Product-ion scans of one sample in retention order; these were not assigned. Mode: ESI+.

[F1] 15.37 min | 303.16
intense [over 20%]: 257.0583	285.1003
moderate [5 to 20%]: 243.1108	267.1943	275.1533
faint [up to 5%]: 187.0835	189.1208	200.9340	203.0450	215.1363	219.2186	221.0235	225.1554	229.2554	245.0988	247.1836	249.0703	258.1364	259.1665	271.0386	284.1494	286.1285

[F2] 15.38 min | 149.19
intense [over 20%]: 107.0945	108.0079	121.0173	131.0471
moderate [5 to 20%]: 79.0179	93.1121	103.1173	104.9560	118.8650
faint [up to 5%]: 72.8781	80.9419

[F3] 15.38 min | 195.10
intense [over 20%]: 118.9334	176.9821
moderate [5 to 20%]: 137.0623	152.9748	159.0313	162.9454
faint [up to 5%]: 121.0825	123.0704	135.1135	149.0587	166.9279

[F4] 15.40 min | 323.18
intense [over 20%]: 263.0648	277.0710	295.1152	305.0689
moderate [5 to 20%]: 235.1295	245.2594	259.0992	267.0411	281.1158	287.0681	291.2126
faint [up to 5%]: 207.0438	221.2016	241.1660	249.0797	261.2692	278.1427	279.1688	293.1641	305.9780

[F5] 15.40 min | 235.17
intense [over 20%]: 175.0219	189.0573	217.0907
moderate [5 to 20%]: 147.0522	150.9977	161.1021	163.1328	172.9619	177.0059	179.0738	191.0210	193.0760	199.0471	207.1170
faint [up to 5%]: 97.0480	123.0733	133.1219	135.1486	138.9784	149.0537	165.0515	192.0533

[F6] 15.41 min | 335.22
intense [over 20%]: 289.0853	299.0703	317.1162
moderate [5 to 20%]: 239.1576	257.0284	273.2246	275.1137	281.0459	318.1312
faint [up to 5%]: 165.0886	196.9905	207.0039	211.2299	233.0322	245.2180	253.1620	261.0893	271.1775	289.9403	291.0707	303.0559	307.1350

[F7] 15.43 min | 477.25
intense [over 20%]: 431.1454	441.0723	459.0802
moderate [5 to 20%]: 349.1875	395.1651	413.1710	415.1986	432.2157	433.3193	458.2670	460.1329
faint [up to 5%]: 308.9982	331.1689	371.0103	377.1274	397.0012	399.4234	423.0890	430.3112	434.2801	439.9575	449.1019

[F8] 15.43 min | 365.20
intense [over 20%]: 347.0847
moderate [5 to 20%]: 291.2262	301.2381	319.1732	320.1684	329.1119	337.1559	346.2651	348.0557
faint [up to 5%]: 187.0455	283.2221	289.1033	303.2087	305.1793	311.1145	321.1776	323.1671	332.8918

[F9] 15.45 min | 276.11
intense [over 20%]: 258.0393	259.0221
moderate [5 to 20%]: 214.1530	230.0998	231.2057	232.1585	234.1269	244.0708	248.2057	257.2032
faint [up to 5%]: 161.2018	174.1515	189.0776	190.1597	198.0890	203.9980	213.2499	217.2238	220.1779	240.1864	255.7369	260.9156

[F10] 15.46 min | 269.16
intense [over 20%]: 251.0212
moderate [5 to 20%]: 178.9912	189.1225	193.1339	200.9919	207.1690	209.1779	217.1107	219.1907	223.0291	233.2049	241.0154
faint [up to 5%]: 109.0200	149.0313	175.1682	191.1358	199.1693	205.0629	210.0098	213.1293	227.0285	252.0222

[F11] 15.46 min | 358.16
intense [over 20%]: 323.0843	340.1425
moderate [5 to 20%]: 313.1038	315.1855	322.0771	339.1052	340.9619
faint [up to 5%]: 295.1565	312.2375	314.1540	330.2859	331.0998

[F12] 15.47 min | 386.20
intense [over 20%]: 323.1125	368.1014
moderate [5 to 20%]: 340.0938	341.0807	342.1713	350.1162	369.1723
faint [up to 5%]: 282.2890	299.8685	311.9369	322.3576	326.2339	330.2537	351.0915

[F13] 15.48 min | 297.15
intense [over 20%]: 261.1211	279.0753
moderate [5 to 20%]: 195.0769	197.0446	233.0774	235.1593	237.1033	243.0535	251.1946
faint [up to 5%]: 213.0791	269.1422	278.2480	280.1084

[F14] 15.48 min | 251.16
intense [over 20%]: 233.0658
moderate [5 to 20%]: 177.0350	191.1013	205.0699	208.9321	215.1124	223.1644
faint [up to 5%]: 109.0774	137.0499	139.0995	155.1770	164.9942	187.0054	189.0492	193.1783	195.1453	201.1003	207.1003	208.2020	219.0897	232.1480	234.1739

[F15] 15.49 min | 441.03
intense [over 20%]: 395.0385	405.1050	422.2141	423.1003
moderate [5 to 20%]: 231.0733	288.9977	347.1598	377.0554	379.1535	396.0093	397.1963	405.9304	409.8069	423.9924
faint [up to 5%]: 345.4143	355.2977	358.9897	378.3787	394.1512	404.1180	408.2787	413.1847

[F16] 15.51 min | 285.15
intense [over 20%]: 267.0963
moderate [5 to 20%]: 223.1187	225.1378	227.0453	233.1095	239.2043	243.1783	249.0963	257.2582	268.0922
faint [up to 5%]: 165.0116	167.1700	181.0329	187.1678	191.0412	197.0659	211.1840	213.0761	215.1130	221.0394	229.1679	241.1219

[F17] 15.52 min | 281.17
intense [over 20%]: 235.1427	263.0586
moderate [5 to 20%]: 217.0463	221.0829	225.1101	239.1629	245.1702	253.0948	264.1411
faint [up to 5%]: 95.0018	122.1086	183.0853	185.0345	187.1163	195.0882	205.0736	207.1301	209.0975	222.0895	237.0880	249.1642	266.2325

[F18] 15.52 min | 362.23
intense [over 20%]: 344.1180	345.1331
moderate [5 to 20%]: 316.0566	317.0702	318.2336	319.1448	326.0823	334.1985	343.2346
faint [up to 5%]: 249.1692	256.2036	262.2166	272.9990	282.0988	298.1270	299.1307	300.0620	303.1402	315.2688	325.1517	327.2143

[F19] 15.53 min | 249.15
intense [over 20%]: 203.0368	231.1134
moderate [5 to 20%]: 189.1564	193.0104	205.0005	207.0558	213.0527	221.1513
faint [up to 5%]: 147.0545	163.1613	165.0647	175.1660	185.2194	186.9963	199.1064	204.2213	232.0404

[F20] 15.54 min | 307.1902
intense [over 20%]: 204.0739	232.0635	290.1401
moderate [5 to 20%]: 218.1196	261.2317	262.2050	263.0180	266.0828	289.1082	291.1302
faint [up to 5%]: 113.9391	128.0331	189.9337	209.1362	219.2021	222.0554	237.0811	242.0805	248.0963	272.1336	276.1293	280.1450

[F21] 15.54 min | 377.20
intense [over 20%]: 359.0552
moderate [5 to 20%]: 315.1700	331.0761	341.1170	358.1056	360.0769
faint [up to 5%]: 249.2071	287.2689	313.2256	317.0836	330.1910	332.0980	333.1001	349.2178

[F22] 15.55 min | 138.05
intense [over 20%]: 95.9591	96.9077	119.9903
moderate [5 to 20%]: 94.1142	108.9266	117.1001	121.0021
faint [up to 5%]: 81.9462

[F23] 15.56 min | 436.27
intense [over 20%]: 347.1920	418.1646	419.0468
moderate [5 to 20%]: 363.1843	373.1231	390.1735	391.1412	392.3029	400.1112	401.1211
faint [up to 5%]: 273.1709	329.1512	345.0941	349.2649	355.2317	404.2379	417.2833

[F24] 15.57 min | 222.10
intense [over 20%]: 147.9499	203.1562	204.0341
moderate [5 to 20%]: 102.1004	129.9875	147.1622	160.9529	161.9907	162.9276	164.1065	176.1658	176.9975	179.1047	180.0317	180.9259	193.1259	194.1228	205.1105
faint [up to 5%]: 87.9754	116.1266	178.2039	194.8416

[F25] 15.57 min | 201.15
intense [over 20%]: 173.0362	182.9926
moderate [5 to 20%]: 95.0226	144.8776	155.0982	157.0798	159.0300	159.9815
faint [up to 5%]: 131.1136	133.1721	141.9362	151.1834	165.0964	168.9234	184.1312	186.2138

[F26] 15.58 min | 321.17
intense [over 20%]: 303.0469
moderate [5 to 20%]: 257.1530	261.0440	275.1466	285.0297	293.0042
faint [up to 5%]: 214.9844	217.1376	235.2185	243.1897	247.1758	248.8819	259.1624	263.1534	267.2533	276.0790	277.2073	279.0632	289.1103	291.2115	300.7818	304.0689

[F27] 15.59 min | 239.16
intense [over 20%]: 221.0558
moderate [5 to 20%]: 163.0962	169.1377	174.9643	179.1320	181.1359	193.1689	195.0235	196.9624	203.1296	211.1088
faint [up to 5%]: 109.0245	111.1158	121.0487	123.1265	140.9646	150.9849	161.1274	164.9421	177.0095	207.2213	222.1528

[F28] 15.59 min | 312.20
intense [over 20%]: 267.0605	294.1077	295.0090
moderate [5 to 20%]: 238.0304	248.8728	252.2524	266.0629	268.2855	269.2050	270.3029	276.1779	277.1622	284.2321
faint [up to 5%]: 139.9241	220.8959	226.1190	227.2046	230.1242	251.1909	253.1232	254.1906	280.1381

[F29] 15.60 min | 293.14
intense [over 20%]: 219.1764	247.0193	275.1491
moderate [5 to 20%]: 229.1422	233.0689	249.1944	257.0782	265.1530	274.1894	293.1396
faint [up to 5%]: 179.2038	187.1142	205.0320	209.1926	220.1312	234.0889	235.1502	237.0776	248.1642	250.1578	251.1233	276.0039

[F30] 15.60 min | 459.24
intense [over 20%]: 441.1664
moderate [5 to 20%]: 387.2592	395.1657	413.1829	414.2223	415.1902	423.1471	440.4293	442.0085
faint [up to 5%]: 275.2429	317.3526	323.1436	329.1455	357.1872	371.1639	399.1495	401.2404	405.1470	412.2645	424.2191	431.2373	450.2736

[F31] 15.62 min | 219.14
intense [over 20%]: 94.9334	119.0020	159.1576	173.1304	177.0773	191.1044	201.0189	203.1310
moderate [5 to 20%]: 82.8956	123.1250	134.9706	145.1716	147.1166	161.1753	163.0779	174.0369	175.0122	176.0939	186.9953	189.0244	202.0864	204.1593

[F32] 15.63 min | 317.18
intense [over 20%]: 299.1146
moderate [5 to 20%]: 253.2098	257.1562	271.1755	273.2804	281.0871	300.1033
faint [up to 5%]: 189.0358	211.0240	229.2314	239.1982	241.1711	243.1196	258.9936	261.1130	275.1788	287.2231	289.0954

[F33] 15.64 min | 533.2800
intense [over 20%]: 515.1300
moderate [5 to 20%]: 267.0396	459.2255	469.3738	471.1628	473.2568	479.1885	487.0924	489.1823	497.1809	514.2199	515.6972	516.2061	533.2859
faint [up to 5%]: 249.0033	453.3270	475.0992	488.1975	498.1526	501.2340	505.3607	517.1756

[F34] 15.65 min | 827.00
intense [over 20%]: 781.8799	808.2667	809.2688
moderate [5 to 20%]: 399.2339	436.4526	448.1874	581.4437	615.2253	698.5821	744.8739	752.9883	765.4171	767.0527	772.3107	782.4506	783.1262	790.3362	791.2234	793.4620	794.2880	795.0929	807.7440

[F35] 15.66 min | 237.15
intense [over 20%]: 191.0831	219.0498
moderate [5 to 20%]: 177.0504	179.1916	195.0787	201.1069	209.0773
faint [up to 5%]: 108.9902	121.1578	147.1797	149.1546	153.0522	154.9904	161.0042	162.9978	165.0275	178.0246	181.1751	193.1066	205.0744	220.2037

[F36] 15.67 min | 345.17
intense [over 20%]: 299.0825	327.1054
moderate [5 to 20%]: 281.2070	284.9669	287.1906	301.2078	309.1719	328.1525
faint [up to 5%]: 196.9996	205.0758	213.0070	217.1364	243.1508	259.2086	267.1119	271.1563	283.2230	300.0583	302.1084	303.2518	313.2368	326.2262

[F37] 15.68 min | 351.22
intense [over 20%]: 315.1332	333.0844
moderate [5 to 20%]: 271.1575	291.1933	305.0591	306.2853	323.1581	334.0122
faint [up to 5%]: 222.9118	223.8668	255.0793	259.0764	263.1343	273.2263	277.1464	287.1117	289.1268	295.1069	296.9651	307.1142	318.6812	332.2061

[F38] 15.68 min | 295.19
intense [over 20%]: 277.0624
moderate [5 to 20%]: 235.0640	249.1109	259.0940	267.1380
faint [up to 5%]: 179.0863	181.2201	193.0130	209.0603	217.0233	221.2006	231.0200	233.2892	236.1219	237.0825	239.1117	241.1462	251.0158	253.0409	278.0465

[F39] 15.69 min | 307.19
intense [over 20%]: 289.0450
moderate [5 to 20%]: 219.1657	247.0511	251.1758	261.0948	263.1732	271.0522	279.0238	288.0408	290.0748
faint [up to 5%]: 109.0316	179.1779	180.0938	200.9606	217.2316	233.1199	243.1770	245.0389	249.0981	260.1041	264.1334	265.0662

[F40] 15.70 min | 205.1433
intense [over 20%]: 86.9583	145.0656	163.0006	186.9941
moderate [5 to 20%]: 159.1237	177.1402
faint [up to 5%]: 121.0295	123.1034	127.0344	133.0805	137.0752	147.1006	149.0084	160.8826	168.9902	174.9427	188.0166

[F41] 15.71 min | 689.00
intense [over 20%]: 653.1305	670.1667	671.0905
moderate [5 to 20%]: 439.3994	526.4135	561.2576	601.4135	615.1935	627.6100	628.2568	629.2072	635.3280	635.9618	645.2938	646.3045	648.9354	661.1561
faint [up to 5%]: 512.9577	540.6880	644.5656	657.2423	657.8633

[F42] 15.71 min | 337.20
intense [over 20%]: 301.1131	318.9913
moderate [5 to 20%]: 235.2112	277.0428	291.1616	309.0693	320.1686
faint [up to 5%]: 209.0445	217.0776	247.2329	249.1556	257.2972	259.0779	263.1888	273.3091	275.1724	283.0583	292.1454	293.1264	295.1738	305.1661	319.6646

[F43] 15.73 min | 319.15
intense [over 20%]: 283.1587	301.0938
moderate [5 to 20%]: 213.1317	255.0440	259.2474	265.0546	273.1033
faint [up to 5%]: 189.1390	209.0539	223.1586	227.0626	231.1176	237.2373	239.2170	243.0433	245.1614	247.1267	257.2342	261.2054	275.2187	277.1297	291.0738

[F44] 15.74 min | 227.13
intense [over 20%]: 208.9723
moderate [5 to 20%]: 167.1491	168.1397	169.0048	171.0602	181.1068	183.0920	185.0003	191.1417	195.1442	199.0357	210.0787	212.1239
faint [up to 5%]: 107.0457	110.9892	125.0925	139.0352	143.1564	186.1662	197.0493	197.8790

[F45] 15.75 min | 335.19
intense [over 20%]: 289.0592	317.0900
moderate [5 to 20%]: 275.0428	299.0468
faint [up to 5%]: 219.1529	233.1704	235.0872	247.1748	255.1429	257.1743	259.1743	261.2795	262.9811	271.1247	273.0795	275.8825	277.0137	281.2058	291.1705	293.1297

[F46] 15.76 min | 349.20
intense [over 20%]: 331.0969
moderate [5 to 20%]: 303.0724	313.0781	332.0490
faint [up to 5%]: 247.2427	251.1761	257.1805	261.0912	271.1731	275.1750	277.0670	285.2848	287.0874	289.1590	291.2991	295.0419	303.9969	305.1093	320.9681

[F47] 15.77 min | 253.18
intense [over 20%]: 235.0196
moderate [5 to 20%]: 193.0773	207.0552	210.9674	217.0824	225.1747	236.1907
faint [up to 5%]: 124.9772	126.0748	149.1522	165.0021	179.2099	189.1168	191.0696	195.0672	197.1567	203.2289	208.1854	209.1547	220.8656	234.2485

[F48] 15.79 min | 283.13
intense [over 20%]: 237.0886	255.1407	265.0725
moderate [5 to 20%]: 223.1698	247.1483
faint [up to 5%]: 183.0772	238.9627	241.0630

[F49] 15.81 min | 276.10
intense [over 20%]: 230.0610	257.1687	258.0933
moderate [5 to 20%]: 177.1077	185.9538	202.0441	215.1215	216.1659	217.1843	220.1917	232.0773	232.9667	234.1130	240.0525	243.9925	247.0001	248.1359	259.0163
faint [up to 5%]: 206.0561	229.1802	234.8234	249.2379

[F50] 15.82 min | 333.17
intense [over 20%]: 315.1063
moderate [5 to 20%]: 273.1548	287.2565	297.1025
faint [up to 5%]: 205.0773	235.1652	241.1800	243.1115	245.0712	253.2468	269.1555	289.2169	291.1287	305.0403

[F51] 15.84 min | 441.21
intense [over 20%]: 241.0638	295.1093	423.0803
moderate [5 to 20%]: 205.1704	222.9873	242.0988	296.1963	313.1671	369.1854	377.3067	379.2336	395.0474	405.1087	422.1323	424.0648
faint [up to 5%]: 183.1073	335.1780	370.1324	381.1830	381.7974	397.2258	406.0089

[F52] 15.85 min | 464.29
intense [over 20%]: 401.1129	446.2037
moderate [5 to 20%]: 201.0360	273.0811	419.0605	429.2362	445.2217	447.0930
faint [up to 5%]: 418.1636	420.2256	421.1612	428.1356

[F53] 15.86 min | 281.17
intense [over 20%]: 263.1248
moderate [5 to 20%]: 221.1506	223.1894	225.0845	235.0685	239.0737	245.0401	253.0435
faint [up to 5%]: 181.0498	195.0832	203.0584	209.0484	217.1968	235.9807	237.0419	249.0857	264.0204

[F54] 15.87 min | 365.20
intense [over 20%]: 319.0974	347.0513
moderate [5 to 20%]: 301.0410	329.0547	337.2133	346.0996
faint [up to 5%]: 219.0747	220.0249	265.0769	267.1155	273.3165	277.1528	283.3235	291.1987	302.2518	305.1166	319.8503	320.8908	321.8118	332.9850	347.6919	348.2626

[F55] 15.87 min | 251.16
intense [over 20%]: 209.0410	233.0932
moderate [5 to 20%]: 173.0921	189.1243	191.0963	193.2165	201.1302	205.1396	215.1719	223.1896
faint [up to 5%]: 119.1144	147.0335	159.1633	163.0199	164.9894	176.9921	187.0643	195.1205	207.1710	232.2768	234.2286

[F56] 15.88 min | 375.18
intense [over 20%]: 357.1351
moderate [5 to 20%]: 311.0359	315.1553	329.1739	330.1107	331.2096	339.1835	356.2729	358.1264
faint [up to 5%]: 217.1902	247.1777	249.0690	293.3054	297.1159	301.0780	302.0922	303.2097	312.1590	313.2097	328.1306	342.9912	347.1409

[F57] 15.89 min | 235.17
intense [over 20%]: 175.0666	179.0441	189.0865	217.0440	235.1739
moderate [5 to 20%]: 125.0734	149.1621	160.9910	163.1450	177.0765	191.0051	193.0462	207.0999	218.0944
faint [up to 5%]: 94.9035	133.1174	147.0746	151.1305	159.1717	165.0932	199.1299	220.0439

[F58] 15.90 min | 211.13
intense [over 20%]: 175.0315	193.0450
moderate [5 to 20%]: 99.0430	165.1075	169.0772
faint [up to 5%]: 109.0742	133.1144	136.9153	151.0011	152.0327	153.1335	155.0365	167.0097	178.9458	182.0236	183.0912	196.0711

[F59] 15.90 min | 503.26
intense [over 20%]: 467.1573	485.1386
moderate [5 to 20%]: 375.3909	439.2577	441.0668	457.1398	458.1442	459.1628	486.1750
faint [up to 5%]: 343.3005	395.2129	407.0913	425.0730	429.2258	431.2620	443.2266	445.2487	460.3777	462.7530	468.1584	471.1669	475.1348

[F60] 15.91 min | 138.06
intense [over 20%]: 95.8542	109.9828	119.8924
moderate [5 to 20%]: 121.0130
faint [up to 5%]: 95.1211

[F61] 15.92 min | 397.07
intense [over 20%]: 379.0692
moderate [5 to 20%]: 251.1651	269.1294	333.1885	351.0826	352.1181	361.1833	378.0901	379.9834
faint [up to 5%]: 173.1280	201.1078	252.1507	277.2274	293.1056	315.2918	319.3808	334.0426	337.1067	353.1069	360.2270	362.1780	369.3223

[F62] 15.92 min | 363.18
intense [over 20%]: 345.1283
moderate [5 to 20%]: 299.1352	303.2601	317.1176	318.1709	327.0283	344.0814	346.0018
faint [up to 5%]: 271.0573	289.0569	301.1377	309.1437	319.0612	321.0536	335.2058

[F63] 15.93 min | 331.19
intense [over 20%]: 285.0804	313.0944
moderate [5 to 20%]: 253.1475	271.0526	287.1276	295.1280	303.1012
faint [up to 5%]: 162.9263	171.0778	229.2668	231.1075	243.1602	249.1025	251.2470	255.2358	261.2898	267.2361	269.1292	277.2014	289.0932	299.1072	314.0310

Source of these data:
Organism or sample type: Ircinia campana
Mass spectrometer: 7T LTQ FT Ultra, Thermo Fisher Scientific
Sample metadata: setting: near-shore hard bottom reef; treatment: exhalent seawater; method: reverse phase LC, positive ESI, FT-ICR; material: seawater dissolved organic matter extract
Dataset: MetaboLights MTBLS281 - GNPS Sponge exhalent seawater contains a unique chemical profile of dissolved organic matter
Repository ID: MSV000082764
